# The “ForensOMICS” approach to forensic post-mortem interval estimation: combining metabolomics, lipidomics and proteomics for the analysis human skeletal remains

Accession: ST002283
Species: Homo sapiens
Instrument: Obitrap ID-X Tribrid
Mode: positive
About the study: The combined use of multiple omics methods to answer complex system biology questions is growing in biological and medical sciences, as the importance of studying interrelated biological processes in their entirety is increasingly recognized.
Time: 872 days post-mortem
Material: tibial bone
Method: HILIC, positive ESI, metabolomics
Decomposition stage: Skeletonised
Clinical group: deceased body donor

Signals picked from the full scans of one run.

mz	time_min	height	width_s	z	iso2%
115.086	3.75	4.7e4	5	-	-
936.565	3.75	4.5e4	6	-	-
252.095	3.75	4.0e4	5	-	-
393.209	3.75	3.7e4	18	-	-
483.408	3.75	3.4e4	7	-	-
174.123	3.76	4.2e5	5	1	-
211.144	3.76	3.1e5	5	1	-
201.159	3.76	1.9e5	5	1	-
157.097	3.76	1.2e5	4	-	-
253.129	3.76	4.0e4	5	-	-
306.206	3.76	3.4e4	10	-	-
650.395	3.77	4.5e4	14	-	-
150.077	3.77	3.3e4	3	-	-
510.326	3.78	3.3e4	8	-	-
122.096	3.79	3.8e5	4	1	-
945.649	3.79	4.4e4	18	-	-
118.065	3.79	4.1e4	5	-	-
658.509	3.79	4.0e4	11	-	-
666.130	3.79	3.5e4	10	-	-
641.777	3.79	3.4e4	4	-	-
258.206	3.82	1.2e5	6	-	-
443.311	3.83	1.1e5	9	-	-
202.180	3.83	9.9e4	7	-	-
198.079	3.83	6.6e4	4	-	-
208.133	3.83	4.4e4	5	-	-
627.101	3.83	4.3e4	4	-	-
184.108	3.84	1.9e5	5	-	-
166.097	3.84	8.1e4	5	-	-
636.779	3.84	5.4e4	3	-	-
186.123	3.84	3.5e4	5	-	-
369.249	3.85	8.6e4	7	-	-
231.133	3.88	7.8e4	7	-	-
594.945	3.88	7.6e4	8	-	-
339.191	3.88	6.3e4	6	-	-
253.115	3.88	4.2e4	6	-	-
627.435	3.88	3.9e4	8	-	-
909.622	3.88	3.5e4	6	-	-
288.253	3.89	2.2e5	5	1	-
182.081	3.89	5.2e4	10	-	-
289.237	3.89	4.6e4	10	-	-
